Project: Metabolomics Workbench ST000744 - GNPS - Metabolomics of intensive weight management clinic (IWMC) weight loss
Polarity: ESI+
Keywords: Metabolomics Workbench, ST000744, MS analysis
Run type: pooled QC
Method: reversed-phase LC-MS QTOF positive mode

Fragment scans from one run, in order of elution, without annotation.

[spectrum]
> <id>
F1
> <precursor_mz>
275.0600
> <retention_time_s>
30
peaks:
275.060,100
94.932,18
240.175,11
160.080,10
258.214,10
214.844,9
192.997,7
154.977,7
132.092,7
258.052,6
167.076,6
258.135,5
240.209,5
230.074,5
176.931,5
258.183,5
160.107,4
258.059,4
242.106,4
136.941,4
124.083,4
214.983,4

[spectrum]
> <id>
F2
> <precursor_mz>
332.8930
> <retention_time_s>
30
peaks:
136.940,100
234.917,92
332.893,35
251.100,3
235.048,3

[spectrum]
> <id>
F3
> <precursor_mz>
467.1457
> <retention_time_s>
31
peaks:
467.148,100
414.299,36
450.320,21
432.311,13
450.157,6
406.958,6
339.269,5
369.162,5
368.864,3
321.257,3
409.162,3
394.082,3
394.101,3
136.943,2
407.133,2
220.948,1
112.894,1
218.944,1
138.938,1
385.180,1
316.922,1
201.163,1

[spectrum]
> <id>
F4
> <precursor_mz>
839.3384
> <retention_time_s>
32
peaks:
453.167,100
425.136,49
839.341,13

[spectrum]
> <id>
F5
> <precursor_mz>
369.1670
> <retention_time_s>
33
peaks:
369.172,100
105.069,7
112.897,5
136.940,4
279.012,4
352.254,2
316.233,2
287.153,2
287.111,2
164.958,2
221.008,2
202.967,1
253.080,1
308.982,1
249.108,1
271.135,1
325.011,1
286.925,1
351.232,1
325.025,1
306.253,1
185.093,1

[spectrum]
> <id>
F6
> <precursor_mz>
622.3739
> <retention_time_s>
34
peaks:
622.378,100
219.174,55
453.168,11
387.181,8
426.139,6
415.212,4
454.165,4
425.137,4
437.191,3
456.176,2
426.160,2
337.103,2
560.121,2
455.173,1
551.399,1

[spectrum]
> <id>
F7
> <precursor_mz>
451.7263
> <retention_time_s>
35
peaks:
416.309,100
417.329,50
434.322,31
415.310,28
175.156,25
417.290,25
434.170,23
353.068,21
417.304,17
354.083,15
434.211,11
434.358,11
434.335,11
398.288,11
391.989,11
389.314,11
369.860,11
112.894,9
435.305,9
435.196,6
433.351,6
405.334,6

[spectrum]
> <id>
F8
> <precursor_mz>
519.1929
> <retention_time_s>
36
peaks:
437.194,100
519.200,15
453.169,3
459.174,2

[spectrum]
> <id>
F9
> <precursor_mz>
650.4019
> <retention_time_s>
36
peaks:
650.405,100
219.174,50
415.211,11
454.172,11
119.084,3
453.168,3

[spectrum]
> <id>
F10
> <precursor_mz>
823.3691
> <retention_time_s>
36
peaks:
437.194,100
823.369,42
409.163,24
453.168,8

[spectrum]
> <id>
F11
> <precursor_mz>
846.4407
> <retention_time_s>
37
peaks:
415.211,100
432.238,55
846.445,23
119.085,13
281.139,11
135.080,4
397.201,4
295.118,3

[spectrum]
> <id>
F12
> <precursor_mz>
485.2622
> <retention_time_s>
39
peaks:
485.262,100
71.062,33
425.133,4
467.258,4
468.367,4
414.301,3
284.179,2
133.086,2
431.343,1
441.336,1
395.158,1
71.101,1
283.173,1
449.362,1

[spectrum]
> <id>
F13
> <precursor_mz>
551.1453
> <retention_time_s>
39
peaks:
453.168,100

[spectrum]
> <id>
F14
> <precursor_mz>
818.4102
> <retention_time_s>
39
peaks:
415.212,100
432.238,60
818.412,47
387.184,24
404.211,13
119.085,9
281.138,4
135.080,2

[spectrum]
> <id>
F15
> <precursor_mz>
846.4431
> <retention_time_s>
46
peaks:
415.210,100
432.237,32
846.441,17
119.085,9
281.138,7
135.080,3

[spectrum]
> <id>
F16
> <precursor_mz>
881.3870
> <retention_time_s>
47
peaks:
467.183,100
453.167,33
881.389,29

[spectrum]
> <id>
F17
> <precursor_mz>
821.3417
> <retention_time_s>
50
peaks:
453.168,100
437.194,37
407.183,26
407.140,12

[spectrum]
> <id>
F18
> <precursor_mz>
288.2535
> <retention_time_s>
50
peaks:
288.256,100
191.180,94
253.216,79
135.117,70
153.126,58
209.188,34
235.208,33
271.225,31
95.085,27
109.101,22
121.102,21
217.196,21
97.066,17
207.211,14
107.087,14
125.098,13
149.135,12
119.083,11
81.074,11
151.147,11
270.245,10
225.219,9

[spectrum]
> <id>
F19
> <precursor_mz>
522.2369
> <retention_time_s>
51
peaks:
449.150,100
393.087,35
522.240,21
505.216,11
337.024,8
260.992,5
466.177,2

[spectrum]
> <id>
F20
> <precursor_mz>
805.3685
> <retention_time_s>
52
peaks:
437.195,100
805.374,41
391.175,12
407.181,2

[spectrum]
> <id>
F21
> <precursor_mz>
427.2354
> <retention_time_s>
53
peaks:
427.235,100
59.062,21
410.318,5
119.084,4
409.319,3
391.321,2
410.334,2
363.324,1
284.174,1
133.089,1
284.184,1
159.080,1
221.139,1
363.343,1

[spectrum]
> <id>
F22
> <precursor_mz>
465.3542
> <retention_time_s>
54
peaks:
465.361,100
447.349,52
429.336,50
405.162,32
448.209,28
349.094,19
411.325,19
405.333,14
448.189,11
387.327,11
59.062,9
407.196,8
401.334,8
279.232,7
405.197,7
411.347,6
419.353,6
343.277,6
392.154,6
383.116,6
119.090,6
448.232,5

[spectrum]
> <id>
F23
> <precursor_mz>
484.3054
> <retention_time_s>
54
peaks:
484.304,100
88.113,32
431.353,22
449.361,20
467.371,18
403.358,14
413.341,13
389.344,4
385.328,2
466.363,2
405.371,1
482.764,1
88.079,1
333.281,1
283.176,1
317.248,1
305.213,1
385.350,1
273.256,1
319.212,1
189.165,1
395.344,1

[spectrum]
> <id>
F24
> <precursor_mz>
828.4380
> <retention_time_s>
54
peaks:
414.227,100
397.200,94
415.210,56
828.440,47
432.236,41
119.086,15
263.127,15
437.197,5
438.196,5
453.169,2

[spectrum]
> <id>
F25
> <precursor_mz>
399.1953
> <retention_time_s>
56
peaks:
399.194,100
343.130,89
287.068,21
119.085,20
317.113,17
227.045,11
235.147,9
338.969,9
283.107,7
175.060,4
256.964,3
135.077,3
120.088,3
129.072,3
346.286,3
381.178,3
83.048,3
299.155,2
265.139,2
381.311,2
220.129,2
199.069,2

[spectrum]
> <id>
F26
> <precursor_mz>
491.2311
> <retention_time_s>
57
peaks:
491.231,100
59.062,15
432.217,7
455.343,3
473.372,3
437.334,3
473.352,2
427.352,2
283.085,2
423.157,2
413.336,1
431.237,1
409.184,1
317.254,1
409.161,1
473.261,1
456.353,1
431.347,1
455.367,1
146.983,1
431.207,1
403.368,1

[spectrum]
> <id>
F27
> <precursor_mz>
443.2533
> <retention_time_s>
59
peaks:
443.252,100
59.062,25
389.342,7
407.347,2
147.116,2
119.087,2
425.368,2
425.349,1
407.364,1
390.346,1
426.357,1
301.141,1

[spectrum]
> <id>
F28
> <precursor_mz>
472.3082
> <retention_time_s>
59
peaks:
472.302,100
88.113,48
455.372,23
437.359,16
303.158,15
391.354,15
419.347,14
437.229,11
455.347,9
401.334,9
295.230,7
470.803,6
153.089,6
133.066,5
431.244,5
74.097,5
88.079,4
321.182,4
455.325,4
412.120,4
59.062,3
291.235,3

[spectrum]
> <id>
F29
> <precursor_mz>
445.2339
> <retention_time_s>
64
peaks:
445.236,100
59.062,19
364.342,4
428.213,3
427.316,3
282.253,3
333.104,2
325.177,2
301.138,2
428.231,2
428.327,2
281.246,1
119.090,1
410.326,1
382.344,1
357.252,1
155.080,1
133.066,1
291.206,1
60.066,1
392.323,1

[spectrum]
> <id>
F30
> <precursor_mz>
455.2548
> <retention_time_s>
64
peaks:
455.253,100
59.062,29
397.211,1
395.145,1
420.318,1
419.348,1
337.206,1
401.340,1
419.332,1

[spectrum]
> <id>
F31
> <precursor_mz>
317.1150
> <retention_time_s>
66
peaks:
317.114,100
282.250,33
300.262,18
264.239,7
256.962,4
246.231,4
254.254,3
281.247,2
299.248,2
256.266,2
236.243,1
57.071,1
189.165,1
299.272,1
97.099,1
190.165,1
142.129,1
95.083,1
137.093,1
83.083,1
81.072,1
161.134,1

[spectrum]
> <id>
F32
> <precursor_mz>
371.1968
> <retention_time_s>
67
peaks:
371.199,100
59.063,73
185.128,10
157.101,8
221.157,5
88.110,4
173.137,4
119.089,4
315.143,3
133.064,3
203.139,3
111.047,3
353.200,2
353.291,2
280.105,2
275.276,2
133.070,2
268.268,2
354.378,2
353.109,2
145.103,2
311.099,2

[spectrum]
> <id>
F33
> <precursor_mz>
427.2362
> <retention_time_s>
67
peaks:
427.234,100
59.062,21
395.195,4
391.329,4
88.114,3
159.111,3
133.061,2
119.088,2
367.175,2
211.169,1
200.235,1
392.324,1
121.103,1
185.114,1
177.088,1

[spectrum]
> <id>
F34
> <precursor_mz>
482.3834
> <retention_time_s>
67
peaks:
184.072,100
465.355,49
447.349,48
429.336,31
482.379,21
411.326,19
279.234,12
401.341,11
419.347,8
464.314,7
125.001,4
303.229,4
104.108,4
86.097,3
323.225,3
341.254,3
187.114,3
175.149,3
173.132,2
347.252,2
145.110,2
307.259,2

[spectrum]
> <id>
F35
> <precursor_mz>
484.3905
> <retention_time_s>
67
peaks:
484.384,100
467.365,96
431.351,43
449.360,36
403.360,23
413.342,19
421.364,13
327.200,12
88.113,11
389.350,5
395.334,4
133.085,4
385.349,4
89.060,4
389.334,4
281.233,4
177.109,3
291.233,3
229.214,3
407.338,2
273.245,2

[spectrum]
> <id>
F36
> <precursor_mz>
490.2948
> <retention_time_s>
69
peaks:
490.295,100
431.210,36
455.339,16
431.238,12
473.383,6
119.084,5
473.418,5
86.098,5
120.085,4
100.113,4
473.227,4
473.279,4
416.218,3
104.103,3
146.978,2
145.101,2
136.082,2
59.063,1
473.337,1
74.097,1

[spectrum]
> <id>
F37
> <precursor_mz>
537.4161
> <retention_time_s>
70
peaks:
519.407,100
537.420,82
520.227,53
501.387,37
502.399,35
520.398,32
389.339,22
519.342,16
501.414,15
293.251,15
502.374,14
484.389,12
465.374,11
483.393,10
278.214,9
394.108,9
394.086,9
123.094,7
405.297,7
450.175,7
105.070,7
223.167,7

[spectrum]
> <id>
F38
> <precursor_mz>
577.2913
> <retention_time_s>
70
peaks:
577.293,100
59.064,10
560.385,5
419.176,3
519.328,2
495.203,2
519.318,1
456.207,1
225.087,1
171.106,1
234.188,1
133.085,1

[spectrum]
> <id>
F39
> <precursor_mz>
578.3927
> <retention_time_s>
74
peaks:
520.339,100
578.392,16
184.072,13
502.326,6

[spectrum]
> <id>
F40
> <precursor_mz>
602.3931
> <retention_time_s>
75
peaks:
544.339,100
602.394,22
184.073,11
526.327,5

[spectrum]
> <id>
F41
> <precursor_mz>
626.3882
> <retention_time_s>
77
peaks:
568.341,100
626.393,15
184.072,7
550.329,4

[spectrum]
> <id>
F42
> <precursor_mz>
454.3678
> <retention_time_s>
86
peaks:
437.346,100
313.275,83
283.175,75
413.259,26
133.085,20
89.061,15
149.023,13
401.313,11
436.391,10
413.283,9
287.259,8
419.352,6
437.378,6
418.371,6
177.104,5
251.204,4
177.124,4
141.088,4
141.099,4
334.132,4
109.100,4
71.086,4

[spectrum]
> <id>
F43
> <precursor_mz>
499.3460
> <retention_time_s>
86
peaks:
499.350,100
184.073,19
186.077,13
185.076,12
187.081,5
482.377,4
59.063,2
481.338,2
464.401,2
481.363,2
482.354,2
496.338,1
314.279,1
463.282,1
445.367,1
439.261,1
439.374,1
263.234,1
86.096,1
497.753,1
481.350,1
463.359,1

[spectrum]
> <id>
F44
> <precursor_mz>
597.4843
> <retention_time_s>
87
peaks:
597.484,100
496.335,23
580.172,14
59.063,10
184.070,7
524.103,6
319.229,3
580.311,3
318.116,3
535.277,2
561.443,2
496.390,2
535.303,2
497.342,2
493.099,2
523.112,2
437.203,2
319.115,1
517.356,1
519.334,1
518.308,1
104.106,1

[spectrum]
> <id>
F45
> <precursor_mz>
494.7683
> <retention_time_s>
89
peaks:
459.355,100
184.076,59
476.301,53
441.370,40
454.170,35
477.413,30
476.360,24
458.371,23
476.390,12
184.067,11
477.391,9
288.249,5
104.105,3

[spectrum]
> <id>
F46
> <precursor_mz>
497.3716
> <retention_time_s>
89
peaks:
184.073,100
185.076,45
479.332,44
104.108,13
124.999,7
314.277,5
105.111,5
495.758,4
86.098,4
166.062,2

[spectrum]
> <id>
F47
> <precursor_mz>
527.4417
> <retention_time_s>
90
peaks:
527.441,100
502.329,21
59.064,16
104.105,13
510.334,12
492.317,11
240.101,10
184.074,8
219.177,7
518.317,6
502.317,6
469.345,6
455.172,6
313.278,5
319.183,4
510.303,4
468.271,4
425.188,4
105.108,3
519.338,3
519.367,3
497.778,3

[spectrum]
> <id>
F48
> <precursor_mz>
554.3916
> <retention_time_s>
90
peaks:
496.339,100
184.073,20
554.393,15
478.329,8
104.107,2

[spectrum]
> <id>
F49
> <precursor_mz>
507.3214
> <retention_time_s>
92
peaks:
507.325,100
496.341,55
459.248,21
184.073,12
478.328,11
104.107,6
313.273,5
462.277,4
490.229,4
497.341,3
498.316,2
366.279,2
146.981,1
342.181,1
240.099,1
86.097,1
479.331,1
415.206,1

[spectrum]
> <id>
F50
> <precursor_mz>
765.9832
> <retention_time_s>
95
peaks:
518.323,100
765.993,28
459.248,22
519.328,9
104.109,3

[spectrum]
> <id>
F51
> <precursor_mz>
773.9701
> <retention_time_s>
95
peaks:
534.294,100
518.324,31
773.976,30
459.243,12
611.159,7
104.107,6
475.217,6
519.330,5
496.332,4
714.270,4
535.293,3
459.262,3
519.304,3
496.359,2
611.173,2
714.247,2
453.178,2
184.072,2
475.237,2

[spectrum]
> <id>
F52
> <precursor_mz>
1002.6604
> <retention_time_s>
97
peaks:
1002.656,100
991.670,34
496.337,11
992.677,6
518.319,5
534.294,1
497.337,1
459.245,1
754.984,1
478.326,1
510.354,1
999.455,1

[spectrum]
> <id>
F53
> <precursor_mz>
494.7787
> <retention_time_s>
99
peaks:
229.001,100
88.113,96
478.323,87
440.342,74
431.190,73
458.363,57
441.359,56
441.389,56
184.070,54
125.006,49
104.112,45
459.338,38
88.118,37
435.146,18
313.277,16
133.104,10

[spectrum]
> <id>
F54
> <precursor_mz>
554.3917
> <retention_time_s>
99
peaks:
496.341,100
554.395,13
184.074,13
478.331,9
104.108,3

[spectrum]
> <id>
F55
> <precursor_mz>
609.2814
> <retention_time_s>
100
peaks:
609.284,100
522.356,83
549.268,19
493.235,16
478.328,14
574.460,14
592.461,12
184.075,12
104.106,10
504.345,5
549.244,5
434.172,4
591.449,3
195.930,3
496.331,2
518.308,2
331.235,2
607.324,2
556.453,2
538.436,2
297.021,2
280.237,2

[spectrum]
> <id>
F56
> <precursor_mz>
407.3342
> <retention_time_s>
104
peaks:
407.330,100
149.026,68
239.145,60
133.090,27
347.011,20
301.130,14
129.110,12
162.950,10
347.324,10
217.059,8
89.059,7
177.112,7
98.983,5
124.999,3

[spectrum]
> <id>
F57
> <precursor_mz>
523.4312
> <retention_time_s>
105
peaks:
184.073,100
505.349,64
185.076,31
104.107,21
340.293,7
125.000,6
105.110,6
521.697,4
86.097,4
446.275,3
258.111,3
166.062,2

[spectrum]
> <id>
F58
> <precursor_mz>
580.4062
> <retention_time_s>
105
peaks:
522.356,100
580.409,15
184.073,10
504.343,7

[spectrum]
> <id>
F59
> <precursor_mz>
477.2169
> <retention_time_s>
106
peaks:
435.173,100
477.216,83
229.003,51
183.041,23
165.032,18
379.100,11
417.164,6
117.009,5
459.390,5
379.116,5
314.275,5
135.021,4
147.020,4
434.239,3
441.379,3
442.337,2
460.306,2
459.256,2

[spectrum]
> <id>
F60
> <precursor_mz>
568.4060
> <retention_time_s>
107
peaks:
510.356,100
184.072,28
568.409,19
492.341,5
509.267,3
